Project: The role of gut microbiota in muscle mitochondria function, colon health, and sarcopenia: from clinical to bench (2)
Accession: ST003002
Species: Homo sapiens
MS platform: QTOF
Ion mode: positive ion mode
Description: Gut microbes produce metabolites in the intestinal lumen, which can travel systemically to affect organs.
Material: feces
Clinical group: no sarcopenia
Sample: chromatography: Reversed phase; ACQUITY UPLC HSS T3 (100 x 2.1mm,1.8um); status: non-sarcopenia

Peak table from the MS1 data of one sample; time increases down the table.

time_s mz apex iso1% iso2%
550 81.033 4.3e2 - -
550 81.070 5.1e2 - -
550 283.242 4.3e2 - -
550 458.346 4.1e2 - -
551 299.237 6.0e2 - -
552 80.948 3.1e2 - -
552 316.234 3.7e2 - -
553 375.253 6.6e2 - -
553 402.393 2.9e2 - -
554 348.186 4.4e2 - -
555 281.247 4.8e2 - -
555 277.216 3.7e2 - -
555 317.210 4.2e2 - -
555 157.018 3.1e2 - -
556 165.091 8.6e2 - -
556 459.347 3.4e2 - -
557 344.256 7.3e2 - -
557 452.248 3.3e2 - -
558 333.203 2.7e2 - -
559 314.269 2.9e2 - -
559 377.269 9.2e2 - -
560 433.235 8.4e2 - -
560 205.143 7.5e2 - -
560 228.129 4.7e2 - -
560 387.217 4.6e2 - -
560 409.199 4.0e2 - -
561 295.227 6.3e2 - -
561 453.330 4.1e2 - -
561 444.332 3.3e2 - -
562 532.337 5.6e2 - -
562 449.287 4.8e2 - -
563 281.247 3.2e2 - -
563 207.159 2.6e2 - -
564 421.292 3.7e2 - -
564 618.427 8.1e2 58 -
564 457.331 2.5e2 - -
565 142.976 3.0e2 - -
566 529.889 5.0e2 - -
567 104.993 8.0e2 - -
567 391.224 4.5e2 - -
567 453.331 3.5e2 - -
567 229.140 2.7e2 - -
568 223.170 5.3e2 - -
569 439.357 3.2e2 - -
569 163.133 5.0e2 - -
570 80.948 4.4e2 - -
570 426.349 3.6e2 - -
571 415.284 3.0e2 - -
571 377.268 9.0e2 - -
571 333.204 3.8e2 - -
571 600.416 2.5e2 - -
572 245.149 6.8e2 - -
572 457.367 3.9e2 - -
572 321.135 2.9e2 - -
572 158.964 3.9e2 - -
572 570.915 2.4e2 - -
573 349.235 4.1e2 - -
573 435.272 3.0e2 - -
573 479.372 2.9e2 - -
573 486.367 3.3e2 - -
574 337.234 3.6e2 - -
574 321.240 3.3e2 - -
574 335.219 3.2e2 - -
574 301.141 9.0e2 - -
574 499.339 5.6e2 - -
574 505.349 2.9e2 - -
575 441.336 8.2e2 - -
575 386.290 6.5e2 - -
575 309.242 3.5e2 - -
575 457.287 3.3e2 - -
575 421.292 7.1e2 - -
575 149.023 6.3e2 - -
576 463.303 3.5e2 - -
576 279.159 3.3e2 - -
577 311.258 7.4e2 - -
577 412.365 9.9e2 - -
577 499.375 4.7e2 - -
577 488.377 4.7e2 - -
577 180.979 3.0e2 - -
578 429.372 8.3e2 - -
578 149.096 8.0e2 - -
578 369.264 6.1e2 - -
578 295.165 5.6e2 - -
578 437.287 5.4e2 - -
578 396.280 3.2e2 - -
578 351.252 6.7e2 - -
579 163.133 4.6e2 - -
580 107.967 6.5e2 - -
580 94.041 3.2e2 - -
580 479.296 3.2e2 - -
581 283.264 2.5e2 - -
582 460.349 2.5e2 - -
583 517.350 9.1e2 - -
584 493.257 3.4e2 - -
584 531.364 5.2e2 - -
584 575.389 2.8e2 - -
585 509.302 8.9e2 - -
585 505.349 7.2e2 - -
585 697.535 4.7e2 - -
585 399.286 1.1e3 - -
585 557.379 3.0e2 - -
586 503.333 6.7e2 - -
586 647.446 4.1e2 - -
586 529.349 3.7e2 - -
587 428.370 4.8e2 - -
588 205.143 6.1e2 - -
588 301.252 3.8e2 - -
588 140.002 2.8e2 - -
588 165.091 4.5e2 - -
588 104.993 4.4e2 - -
589 149.096 6.3e2 - -
589 411.362 1.1e3 - -
589 459.346 1.0e3 28 -
589 349.274 6.7e2 - -
589 439.319 5.1e2 - -
589 541.334 4.8e2 - -
589 320.267 4.7e2 - -
589 401.304 3.4e2 - -
590 429.373 5.6e2 - -
590 429.320 3.4e2 - -
590 515.332 2.9e2 - -
590 487.373 5.9e2 - -
591 323.256 5.4e2 - -
591 352.248 5.7e2 - -
592 421.291 3.6e2 - -
592 444.355 3.3e2 - -
592 397.295 6.2e2 - -
592 379.283 3.7e2 - -
593 427.356 9.5e2 - -
593 319.224 3.7e2 - -
594 485.360 4.2e2 - -
594 228.129 3.3e2 - -
594 461.287 4.0e2 - -
594 531.365 3.8e2 - -
594 94.041 3.5e2 - -
594 81.070 3.4e2 - -
595 351.250 1.2e3 - -
595 482.404 2.6e2 - -
595 417.299 9.7e2 - -
595 436.339 4.1e2 - -
596 263.236 5.9e2 - -
596 330.298 4.5e2 - -
596 95.086 4.3e2 - -
596 477.281 3.2e2 - -
596 348.283 2.8e2 - -
596 502.359 2.6e2 - -
596 647.571 4.6e2 - -
596 306.279 3.7e2 - -
597 104.993 5.0e2 - -
598 107.967 5.5e2 - -
598 444.355 3.6e2 - -
598 80.948 3.5e2 - -
599 229.140 2.8e2 - -
599 427.245 8.3e2 - -
600 390.276 3.3e2 - -
600 688.519 5.1e2 - -
601 297.242 3.1e2 - -
601 644.493 7.5e2 - -
602 283.263 6.1e2 - -
602 305.246 4.3e2 - -
602 279.232 3.1e2 - -
603 228.129 3.6e2 - -
604 441.260 4.8e2 - -
604 297.278 4.0e2 - -
605 474.322 1.2e3 - -
605 473.327 8.2e2 - -
605 545.344 4.0e2 - -
605 482.404 3.7e2 - -
605 605.422 3.5e2 - -
605 319.263 1.2e3 35 -
605 343.222 5.5e2 - -
605 299.258 4.6e2 - -
605 457.331 3.7e2 - -
606 337.273 1.1e3 - -
606 359.255 9.0e2 - -
606 323.294 3.4e2 - -
607 455.334 1.0e3 - -
607 485.323 3.1e2 - -
607 517.368 7.2e2 - -
607 702.499 4.9e2 - -
607 561.397 4.7e2 - -
608 505.349 3.5e2 - -
608 373.235 6.3e2 - -
609 658.473 9.8e2 35 -
609 473.343 8.8e2 - -
609 619.402 4.3e2 - -
610 429.318 9.2e2 - -
610 380.337 6.9e2 - -
610 575.378 3.3e2 - -
610 295.225 2.7e2 - -
610 340.249 4.7e2 - -
610 94.041 3.6e2 - -
610 195.123 3.0e2 - -
610 570.454 2.5e2 - -
611 570.421 8.4e2 - -
611 631.453 3.7e2 - -
612 383.330 4.9e2 - -
612 531.364 3.8e2 - -
613 517.348 3.0e2 - -
614 385.293 4.9e2 - -
614 297.242 3.6e2 - -
614 95.086 2.4e2 - -
614 618.427 7.5e2 47 -
614 151.096 2.8e2 - -
615 163.133 4.3e2 - -
615 207.159 2.6e2 - -
616 557.292 4.1e2 - -
616 574.318 1.0e3 35 -
616 579.274 6.0e2 - -
617 363.287 1.2e3 - -
617 341.305 8.0e2 - -
617 305.283 3.7e2 - -
618 130.160 3.9e2 - -
618 457.367 4.9e2 - -
619 457.331 3.4e2 - -
619 515.333 3.1e2 - -
620 380.337 3.5e2 - -
620 469.329 5.7e2 - -
620 228.129 3.7e2 - -
620 850.247 3.0e2 - -
621 377.266 6.5e2 - -
621 336.325 5.8e2 - -
621 277.252 5.8e2 - -
621 431.351 5.3e2 - -
621 429.326 5.2e2 - -
621 529.889 4.5e2 - -
622 599.408 6.1e2 - -
623 427.356 1.2e3 27 -
623 421.292 4.3e2 - -
624 441.260 6.6e2 - -
624 297.242 2.9e2 - -
624 485.358 2.2e2 - -
626 538.386 7.6e2 40 -
627 621.397 3.6e2 - -
627 499.338 3.5e2 - -
628 602.424 5.0e2 - -
629 531.365 8.5e2 - -
629 387.290 3.4e2 - -
629 441.336 1.1e3 26 -
630 533.379 2.7e2 - -
630 487.373 2.6e2 - -
632 746.560 4.5e2 - -
633 485.323 2.3e2 - -
633 455.312 2.8e2 - -
634 702.534 8.2e2 - -
634 427.302 7.0e2 - -
634 377.266 6.0e2 - -
634 517.351 5.2e2 - -
634 336.325 3.3e2 - -
634 429.333 3.2e2 - -
634 313.273 6.1e2 - -
634 279.232 3.3e2 - -
635 295.263 5.9e2 - -
635 309.242 3.5e2 - -
635 205.143 3.2e2 - -
635 703.538 3.3e2 - -
637 851.249 4.9e2 79 -
637 94.041 3.9e2 - -
637 295.225 2.4e2 - -
637 352.321 7.1e2 - -
637 374.304 4.6e2 - -
637 663.460 3.4e2 - -
638 445.367 1.2e3 34 -
638 607.290 8.9e2 38 -
638 515.334 6.3e2 - -
639 850.248 5.2e2 - -
639 527.434 1.2e3 - -
639 348.287 6.8e2 - -
639 600.466 2.8e2 - -
640 393.261 7.2e2 - -
641 107.967 3.2e2 - -
641 575.412 7.4e2 - -
642 531.386 1.0e3 36 -
642 239.148 5.5e2 - -
642 205.143 4.0e2 - -
643 195.123 6.3e2 - -
643 528.437 2.7e2 - -
643 560.368 7.6e2 - -
643 355.282 6.3e2 - -
643 350.326 6.2e2 - -
644 584.421 8.4e2 39 -
644 283.174 4.0e2 - -
644 151.097 3.9e2 - -
644 660.293 3.8e2 - -
645 444.339 7.1e2 - -
645 89.060 4.0e2 - -
646 425.341 1.1e3 35 -
646 439.382 9.4e2 - -
646 165.091 5.4e2 - -
646 429.372 5.2e2 - -
646 377.326 4.5e2 - -
647 444.346 5.6e2 - -
647 395.356 5.3e2 - -
650 158.964 3.2e2 - -
651 361.273 7.8e2 - -
651 417.239 3.5e2 - -
651 497.343 3.3e2 - -
651 319.263 8.6e2 - -
651 501.355 3.8e2 - -
653 435.289 1.0e3 - -
653 615.403 4.1e2 - -
654 362.342 3.3e2 - -
654 181.123 4.6e2 - -
654 616.411 4.3e2 - -
654 617.416 4.1e2 - -
655 227.125 1.2e3 - -
655 322.311 9.6e2 - -
655 618.424 3.1e2 - -
655 529.888 2.5e2 - -
655 185.115 6.9e2 - -
655 94.041 3.4e2 - -
655 205.143 2.6e2 - -
657 548.300 5.7e2 - -
657 339.289 5.5e2 - -
657 461.362 9.2e2 39 -
657 165.091 3.8e2 - -
657 571.459 3.1e2 - -
657 531.385 2.7e2 - -
657 600.466 2.5e2 - -
659 659.286 5.3e2 60 -
659 637.304 7.7e2 - -
659 850.248 6.9e2 78 69
659 425.341 3.5e2 - -
660 501.355 4.5e2 - -
660 427.357 4.3e2 - -
660 419.277 4.3e2 - -
660 429.330 2.9e2 - -
660 663.453 2.5e2 - -
660 575.465 2.6e2 - -
661 617.415 2.9e2 - -
662 615.403 4.7e2 - -
662 616.410 4.3e2 - -
662 548.242 3.3e2 - -
663 415.285 4.6e2 - -
663 609.269 3.8e2 - -
664 305.283 1.1e3 - -
664 365.305 7.7e2 - -
664 394.352 3.4e2 - -
664 556.440 3.0e2 - -
665 398.326 6.1e2 - -
667 158.964 3.7e2 - -
667 394.295 6.6e2 - -
668 435.288 3.5e2 - -
668 181.123 3.2e2 - -
668 589.428 3.4e2 - -
669 323.294 4.5e2 - -
669 130.160 3.1e2 - -
669 321.278 2.8e2 - -
669 672.524 5.0e2 - -
669 545.401 4.7e2 - -
671 663.453 3.0e2 - -
671 628.498 9.2e2 35 -
672 453.397 4.5e2 - -
672 468.388 2.7e2 - -
672 443.349 7.3e2 - -
672 575.466 4.3e2 - -
672 585.475 4.2e2 - -
672 615.459 2.9e2 - -
673 461.362 1.1e3 46 -
673 165.091 3.7e2 - -
673 457.291 2.8e2 - -
674 427.357 2.7e2 - -
674 584.422 2.6e2 - -
674 151.096 2.4e2 - -
674 584.261 6.0e2 - -
674 399.291 3.7e2 - -
675 348.326 6.3e2 - -
676 435.289 3.5e2 - -
676 501.374 7.8e2 - -
676 239.149 4.5e2 - -
676 616.411 2.9e2 - -
677 295.263 5.0e2 - -
677 468.389 2.8e2 - -
678 355.283 4.1e2 - -
678 130.160 3.7e2 - -
678 408.368 1.2e3 - -
678 413.323 7.5e2 - -
678 195.123 3.5e2 - -
679 364.341 4.6e2 - -
680 369.298 3.8e2 - -
680 409.371 3.2e2 - -
680 429.335 5.1e2 - -
682 304.271 2.6e2 - -
682 87.044 4.4e2 - -
683 394.352 3.4e2 - -
683 94.041 3.4e2 - -
683 584.422 3.3e2 - -
685 616.409 3.2e2 - -
685 443.276 3.1e2 - -
685 591.258 2.9e2 - -
687 158.964 3.9e2 - -
689 185.115 7.1e2 - -
691 439.317 3.3e2 - -
692 443.340 4.1e2 - -
693 447.288 1.2e3 32 -
693 370.295 5.2e2 - -
693 600.416 3.4e2 - -
693 556.441 2.8e2 - -
694 455.327 6.6e2 - -
694 417.335 3.9e2 - -
